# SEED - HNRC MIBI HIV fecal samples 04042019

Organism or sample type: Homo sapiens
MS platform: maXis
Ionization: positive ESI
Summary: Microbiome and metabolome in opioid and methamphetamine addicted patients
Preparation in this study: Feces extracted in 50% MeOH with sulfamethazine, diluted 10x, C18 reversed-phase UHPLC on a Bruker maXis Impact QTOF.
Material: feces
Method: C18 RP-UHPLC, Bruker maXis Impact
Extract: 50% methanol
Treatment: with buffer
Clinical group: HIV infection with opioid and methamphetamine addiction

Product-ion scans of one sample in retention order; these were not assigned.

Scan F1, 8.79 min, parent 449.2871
109.1033 3
137.0948 4
140.0502 3
165.0911 85
166.0945 14
187.0359 4
447.2850 9
449.2889 100

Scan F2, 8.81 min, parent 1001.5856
889.5321 1
890.5333 1
999.5669 1
1001.5848 100

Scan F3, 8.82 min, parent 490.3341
208.0434 12
209.0490 3
472.3239 100
473.3279 38
474.3249 8

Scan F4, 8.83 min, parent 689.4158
121.0636 2
233.1932 2
277.2092 2
311.1825 2
333.1942 2
355.2054 2
355.7195 2
407.2009 2
522.5206 2
668.5566 12
669.5646 9
670.5414 2
687.4583 3
689.4146 100

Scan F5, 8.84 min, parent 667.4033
165.0911 3
233.1910 4
277.2158 3
278.2225 2
311.2948 1
333.6994 2
407.2016 1
524.5051 2
525.5033 1
637.3920 1
664.4440 2
664.9266 3
665.4479 1
667.4033 100

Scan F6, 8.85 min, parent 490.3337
208.0422 16
472.3245 100
473.3270 37
474.3250 12
490.3403 6

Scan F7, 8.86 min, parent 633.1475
225.0606 10
285.0134 10
287.0094 9
299.0750 9
355.0674 10
356.0697 11
357.0689 30
557.4548 11
573.4460 12
630.3699 14
630.8621 18
631.3685 12
631.4869 10
633.1511 100

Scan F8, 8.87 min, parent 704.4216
165.0918 1
184.0740 5
233.1894 4
277.2146 3
407.2098 2
451.2327 1
566.5411 1
643.4106 1
643.4495 1
669.4081 1
701.9324 2
702.4423 1
702.4845 1
704.4215 100

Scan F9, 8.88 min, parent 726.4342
407.2121 5
602.4775 16
645.8896 6
682.8971 8
722.8826 13
723.3960 6
723.5034 7
724.4500 6
726.4325 100

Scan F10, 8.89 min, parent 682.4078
121.0643 1
147.0809 1
165.0911 3
233.1897 5
277.2138 2
407.2005 2
451.2364 2
495.2501 1
508.5071 1
643.4312 2
645.3889 2
668.5612 5
680.4288 2
682.4084 100

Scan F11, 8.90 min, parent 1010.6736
254.2110 4
255.2154 2
277.2160 1
989.7040 1
990.6994 2
991.6864 1
1006.6505 1
1007.6595 1
1010.6743 100

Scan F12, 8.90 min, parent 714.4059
121.0636 4
133.0893 3
233.1900 5
277.2155 7
306.2793 18
307.2827 4
447.2739 2
669.4191 4
670.4136 2
682.4109 9
682.9074 5
683.4163 4
694.5823 4
714.4078 100

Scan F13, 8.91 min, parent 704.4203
149.1364 5
165.0903 6
184.0732 24
233.1891 9
544.4703 5
562.4842 5
566.5474 18
580.4971 4
643.4612 5
644.4335 6
660.3972 5
660.8898 5
702.4667 5
704.4216 100

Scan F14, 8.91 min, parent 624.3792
477.9879 5
540.0057 11
558.0154 3
622.0277 100

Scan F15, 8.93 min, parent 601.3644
121.0638 2
135.0830 1
147.0811 1
163.0392 1
233.1917 2
277.2163 2
319.2212 1
363.1767 1
407.2021 1
598.4470 6
598.8904 1
599.3554 1
599.4668 4
601.3629 100

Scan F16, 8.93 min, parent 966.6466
254.2112 3
255.2146 1
298.2367 1
299.2410 1
945.6664 1
946.6741 1
947.6540 1
966.6481 100

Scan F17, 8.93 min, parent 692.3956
233.1889 7
277.2122 3
522.5243 11
523.5272 3
581.3645 3
625.3939 4
633.3928 2
655.5015 3
660.4149 5
660.8956 4
669.4169 4
689.4979 4
690.4809 3
692.3932 100

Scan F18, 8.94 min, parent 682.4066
277.2118 9
279.2302 6
508.5176 6
621.4538 12
643.4487 12
644.4311 7
668.5662 13
678.8654 8
679.3645 7
680.4329 9
682.4105 100

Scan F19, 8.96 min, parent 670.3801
233.1899 3
277.2175 3
355.2641 3
493.3167 2
581.3695 2
625.3860 3
626.3936 2
638.3817 5
638.8865 4
651.4059 2
667.3853 2
667.4828 2
668.3972 3
670.3829 100

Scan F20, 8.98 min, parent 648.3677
121.0662 1
165.0918 2
233.1914 6
277.2172 3
507.4719 3
537.3432 3
581.3682 3
582.3710 2
616.3743 5
616.8646 2
625.3924 5
626.3932 2
645.4358 1
648.3665 100

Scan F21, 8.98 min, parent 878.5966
254.2108 2
255.2159 1
857.6212 1
858.6204 1
878.5963 100

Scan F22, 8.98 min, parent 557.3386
93.0724 2
107.0857 2
109.1029 2
135.1169 1
147.1213 1
175.1480 2
185.1347 2
187.1503 2
233.1904 1
277.2151 3
463.2650 1
507.2896 1
555.4478 1
557.3372 100

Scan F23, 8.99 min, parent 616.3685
233.1919 2
277.2154 3
337.2358 4
393.9709 4
407.2059 2
413.9796 3
455.9893 4
457.9821 2
475.9910 2
477.9916 7
540.0054 17
558.0149 5
613.5533 2
616.3694 100

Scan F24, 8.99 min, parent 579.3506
95.0860 7
107.0871 9
109.1012 6
119.0855 7
125.0987 7
142.9407 6
161.1346 6
277.2160 11
278.2183 7
279.2311 9
558.4576 10
559.4741 12
577.4320 6
579.3509 100

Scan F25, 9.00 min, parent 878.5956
254.2123 2
255.2159 1
299.2408 1
857.6181 1
858.6227 1
878.5956 100

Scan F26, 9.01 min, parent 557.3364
133.0997 7
135.1186 5
137.1338 5
159.1200 4
163.1484 3
215.1769 3
217.1940 5
219.2172 4
277.2180 5
317.2415 3
554.4533 4
555.4398 5
557.3350 100

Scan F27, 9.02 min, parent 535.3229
89.0613 2
121.0656 3
142.0266 3
177.0552 4
184.8914 2
233.1870 2
277.2213 3
281.2997 3
282.2808 4
463.2675 2
495.2978 24
496.3022 10
519.4326 6
535.3229 100

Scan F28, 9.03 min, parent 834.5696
254.2133 1
255.2154 1
834.5694 100

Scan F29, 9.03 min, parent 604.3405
133.0847 2
233.1927 4
277.2148 2
449.2854 2
475.3089 1
493.3155 2
537.3387 6
538.3385 2
572.3409 3
581.3669 5
582.3680 1
601.4595 1
602.4656 1
604.3403 100

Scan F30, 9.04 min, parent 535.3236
135.1142 4
142.0279 4
277.2206 3
281.2919 6
282.2815 11
309.2771 3
361.1971 4
397.3791 5
463.2731 3
495.2994 100
496.3019 38
519.4415 6
520.4456 6
535.3213 48

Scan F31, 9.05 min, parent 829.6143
254.2115 100
255.2156 16
268.2743 3
277.2179 8
298.2365 22
342.2630 4
386.2909 4
566.5515 9
630.4209 18
631.4294 6
812.5864 36
813.5894 19
814.5935 4
827.5241 6

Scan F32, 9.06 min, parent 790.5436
254.2113 1
255.2147 1
790.5433 100

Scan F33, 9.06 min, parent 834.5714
254.2127 1
834.5701 100

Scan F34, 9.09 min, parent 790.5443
254.2118 1
255.2161 1
790.5437 100

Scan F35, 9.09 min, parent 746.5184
746.5179 100

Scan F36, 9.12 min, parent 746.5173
746.5174 100

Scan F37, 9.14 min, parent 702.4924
449.2855 1
702.4916 100

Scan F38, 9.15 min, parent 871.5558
125.0998 1
142.9375 1
162.0807 1
164.9179 1
226.2557 1
268.2767 2
269.2765 1
277.2181 1
868.6143 1
869.6147 1
871.5542 100

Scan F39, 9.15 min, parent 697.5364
164.9224 4
254.2114 100
255.2154 18
277.2177 4
298.2375 18
299.2377 3
386.2162 7
449.2882 4
498.3421 28
499.3444 9
522.5218 6
568.3846 6
680.5106 22
681.5123 10

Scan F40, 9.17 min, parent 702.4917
449.2884 1
702.4919 100

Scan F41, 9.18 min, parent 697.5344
254.2122 100
255.2144 17
298.2378 18
449.2870 10
498.3449 36
499.3504 8
522.5209 12
523.5310 8
568.3843 7
680.5084 16
681.5120 10
694.5148 13
695.4533 80
695.5126 19

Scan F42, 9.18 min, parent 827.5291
86.0978 1
244.1341 1
263.1758 1
340.3232 1
565.5331 1
566.5505 5
567.5507 2
568.5556 1
674.4595 1
675.4686 1
824.5811 1
827.5289 100

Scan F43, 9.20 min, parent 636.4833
164.9223 11
233.1926 4
254.2112 100
255.2154 10
277.2158 6
298.2369 16
342.1904 17
343.1965 4
454.3167 51
455.3210 15
633.1484 4
633.4706 4
634.1558 6
636.4802 8

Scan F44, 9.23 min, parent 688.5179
120.0126 25
132.0481 15
160.0429 38
178.0534 14
179.0379 100
196.0637 72
475.4505 16
492.4761 24
548.4493 12
566.4553 26
580.4923 31
594.4550 27
612.4666 18
652.4962 18

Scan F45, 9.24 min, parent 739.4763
164.9194 3
306.2796 4
307.2827 1
308.2979 2
433.2332 1
464.2846 1
621.4493 1
624.3998 1
669.4195 1
736.5312 2
737.5266 1
739.4761 100

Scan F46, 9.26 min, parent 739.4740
142.9375 1
164.9220 3
306.2781 10
307.2863 2
308.2943 3
433.2332 2
434.2474 2
488.2813 1
619.4315 1
653.3957 1
736.5126 1
737.4687 2
737.5213 2
739.4764 100

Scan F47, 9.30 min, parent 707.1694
223.0629 6
281.0524 4
287.0071 4
299.0611 6
300.0620 6
301.0599 5
355.0694 10
356.0713 8
357.0687 18
358.0728 7
359.0287 4
431.0898 7
705.4887 4
707.1683 100

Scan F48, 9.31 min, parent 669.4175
227.1427 4
239.0931 4
253.2544 4
281.2473 6
299.2593 5
309.2578 32
310.2630 6
337.2557 14
355.0695 4
355.2634 44
356.2689 7
359.0294 6
360.0256 6
669.4192 100

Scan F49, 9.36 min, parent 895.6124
142.9413 1
227.1996 4
228.2047 2
277.2139 1
278.2206 1
891.6741 2
892.6526 2
893.6058 1
893.6882 1
895.6116 100

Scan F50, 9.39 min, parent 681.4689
142.9388 3
312.2890 2
326.3004 2
537.5453 2
538.5192 15
539.5236 6
540.5170 1
623.4049 4
624.3989 2
643.4293 2
678.5266 4
679.4768 2
679.5487 6
681.4689 100

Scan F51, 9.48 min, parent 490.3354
203.1103 1
208.0431 18
209.0478 4
210.0431 1
381.1925 1
472.3278 3
473.3307 1
490.3344 100

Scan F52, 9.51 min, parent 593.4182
142.9390 6
164.9202 2
264.2681 1
277.2215 1
334.2382 1
481.2951 2
513.3019 1
590.4371 1
590.4835 2
590.5591 2
591.3970 1
591.4708 2
591.5820 5
593.4177 100

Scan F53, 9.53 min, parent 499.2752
496.3226 7
497.2749 3
497.3244 4
497.3516 4
499.2729 100

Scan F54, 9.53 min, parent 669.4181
119.0859 1
161.1343 2
177.1602 1
227.2017 6
228.2080 1
299.2570 1
335.1553 1
357.2746 1
665.6113 1
666.4493 1
666.6109 4
667.4531 2
667.5300 1
669.4174 100

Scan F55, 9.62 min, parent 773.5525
165.0918 1
185.1315 1
241.2186 1
357.2768 1
416.2905 1
488.2778 2
603.4380 1
625.4116 1
770.5853 1
770.6342 1
771.5463 2
771.6159 1
771.6608 1
773.5527 100

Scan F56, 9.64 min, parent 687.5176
95.0883 1
163.1468 2
357.2805 2
625.4154 6
626.4185 5
684.4576 2
684.5220 2
685.3807 3
685.4333 4
685.5032 7
687.5141 100

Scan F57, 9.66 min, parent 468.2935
104.9928 12
208.0423 70
209.0492 12
210.0436 5
220.0432 5
234.0596 11
235.0618 4
248.0766 9
249.0804 4
331.1633 5
332.1703 9
333.1635 3
400.2328 12
468.2919 100

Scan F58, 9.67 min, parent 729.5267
241.2178 5
669.4176 2
670.4258 2
685.4401 2
686.4430 2
727.5097 3
727.5906 2
729.5272 100

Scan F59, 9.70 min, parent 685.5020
165.0947 1
241.2188 1
325.1986 1
355.2642 1
625.4182 8
626.4194 4
627.4205 1
645.4361 1
682.5403 1
683.3754 2
683.4758 1
683.5341 1
685.5014 100

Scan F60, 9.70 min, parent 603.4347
89.9705 3
103.9885 3
116.9926 7
174.0610 4
253.1203 4
267.1338 28
268.1383 6
323.1950 4
324.2035 88
325.2089 24
557.5056 7
601.4158 20
601.4725 8
603.4362 100

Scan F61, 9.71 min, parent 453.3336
187.0367 100
188.0409 13
205.0451 7
450.2919 20
451.2954 8
453.3333 17

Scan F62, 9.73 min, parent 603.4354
116.9943 6
174.0631 7
253.1175 4
267.1349 29
268.1369 11
323.1971 4
324.2047 100
325.2073 25
326.2146 4
557.5001 9
600.5033 5
601.4204 23
601.4749 7
603.4339 93

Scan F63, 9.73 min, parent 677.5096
297.2358 33
298.2374 9
323.2507 27
349.2675 21
351.2868 12
375.2833 18
376.2833 7
377.2968 10
395.2733 19
421.2883 15
545.4877 35
546.4913 16
675.4845 30
677.5084 100

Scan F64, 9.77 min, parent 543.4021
238.2581 2
252.2689 4
254.2466 2
256.2601 3
270.2784 7
271.2808 2
288.2835 2
429.3345 2
499.2725 2
506.4961 3
507.4969 2
524.5067 10
525.5068 3
543.4019 100

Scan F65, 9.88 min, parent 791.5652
148.0031 1
187.0367 2
255.2331 2
256.2356 2
361.2361 3
362.2454 1
457.3246 1
458.3331 1
787.6011 1
788.6063 1
789.6111 1
791.5650 100

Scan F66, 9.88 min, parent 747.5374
217.1045 1
255.2333 1
313.2701 1
457.3371 1
458.3376 1
463.3542 1
466.2982 1
569.3914 1
627.4376 1
628.4416 1
629.4765 1
744.5004 1
745.6154 3
747.5383 100

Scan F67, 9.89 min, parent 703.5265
323.2531 26
324.2563 6
355.0695 5
375.2851 16
376.2931 4
377.3030 12
421.2885 11
522.5247 6
569.3836 7
571.5041 11
572.5081 7
657.5284 5
701.4316 5
703.5190 100

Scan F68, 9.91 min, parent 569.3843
152.0677 2
282.2855 3
283.2831 2
284.2924 2
310.3085 5
401.2023 2
457.3281 2
551.5175 2
566.3336 4
566.5081 2
566.6111 1
566.8358 4
567.5532 1
569.3829 100

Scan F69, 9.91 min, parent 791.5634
187.0361 1
255.2310 1
361.2383 5
362.2397 1
486.2545 1
487.2640 1
569.3846 3
570.4047 1
625.4040 1
627.4326 1
788.6072 2
789.5151 1
789.5991 1
791.5650 100

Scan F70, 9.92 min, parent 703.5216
323.2530 12
324.2583 3
355.0708 4
375.2841 5
376.2893 3
377.2967 5
421.2880 6
422.2889 3
569.3835 5
571.5024 6
572.5080 4
701.4294 5
701.4793 2
703.5150 100

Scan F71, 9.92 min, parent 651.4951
255.2158 11
297.2376 67
298.2409 13
309.2631 16
349.2656 30
350.2728 14
351.2820 30
355.2631 17
395.2719 35
519.4707 47
520.4730 14
648.4225 44
649.4277 15
651.4954 100

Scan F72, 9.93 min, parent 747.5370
255.2352 1
256.2330 1
744.5840 1
745.5266 1
745.5958 1
747.5380 100

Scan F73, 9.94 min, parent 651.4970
297.2364 74
298.2379 13
309.2601 13
349.2699 39
350.2715 10
351.2809 23
356.2723 8
395.2733 34
519.4698 34
520.4750 12
605.4876 8
648.4255 37
649.4329 17
651.4941 100

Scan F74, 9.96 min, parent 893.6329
269.2471 2
270.2509 2
889.5438 1
889.6699 1
890.5583 1
890.6772 1
891.5653 1
891.6766 1
893.6321 100

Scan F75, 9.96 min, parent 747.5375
256.2420 1
463.3532 1
578.5135 1
579.5342 1
626.4182 1
627.4315 1
628.4401 1
629.4729 2
744.5977 1
745.5099 1
745.5550 2
745.6061 2
745.8405 1
747.5384 100

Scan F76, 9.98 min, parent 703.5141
255.2295 1
323.2511 4
324.2540 1
375.2849 2
376.2904 1
377.3029 1
421.2857 2
571.4995 2
572.5110 1
648.4235 1
657.5299 1
700.4915 2
701.4881 1
703.5129 100

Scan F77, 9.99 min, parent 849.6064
269.2481 2
270.2511 2
845.5226 1
846.5273 1
846.6436 1
849.6063 100

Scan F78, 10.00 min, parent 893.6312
267.2272 1
269.2472 3
270.2511 2
889.5383 1
889.6353 2
890.5515 2
890.6472 2
891.5378 1
891.6757 1
893.6315 100

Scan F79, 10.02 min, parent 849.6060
269.2459 2
270.2508 1
271.2517 1
678.5103 1
845.5260 1
845.5985 1
846.5309 2
846.5959 1
847.5215 1
849.6053 100

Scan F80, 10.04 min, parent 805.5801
269.2479 2
270.2500 1
802.5033 1
803.5034 1
805.5803 100

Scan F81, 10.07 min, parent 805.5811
269.2476 2
270.2514 2
471.3410 1
801.5801 1
802.4986 4
802.5786 2
803.5031 1
803.5972 1
805.5789 100

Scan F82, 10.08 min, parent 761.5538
269.2467 1
270.2508 1
758.4740 3
759.4724 1
761.5540 100

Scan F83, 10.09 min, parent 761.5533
269.2482 1
270.2505 1
758.4751 3
759.4781 1
761.5538 100

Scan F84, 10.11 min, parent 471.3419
104.9928 56
119.0062 2
208.0434 5
209.0507 2
411.3198 15
412.3231 2
469.2937 2
471.3416 100

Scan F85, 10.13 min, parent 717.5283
714.4480 4
715.4525 1
717.5272 100

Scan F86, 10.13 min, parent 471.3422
104.9925 67
105.9964 3
208.0451 5
411.3202 20
471.3405 100

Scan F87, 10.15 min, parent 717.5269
714.4472 4
715.4509 1
717.5272 100

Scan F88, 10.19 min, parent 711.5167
233.1898 3
269.2478 62
270.2513 12
277.2145 4
709.1748 2
709.5414 4
711.5172 100

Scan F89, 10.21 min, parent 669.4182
269.2481 19
270.2538 3
666.6180 20
667.4908 100
667.6188 13
669.4184 86

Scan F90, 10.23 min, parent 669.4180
269.2477 15
270.2505 3
666.6166 20
667.4907 80
667.6206 12
669.4192 100

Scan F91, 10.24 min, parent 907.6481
283.2640 4
284.2661 2
903.6915 1
907.6483 100
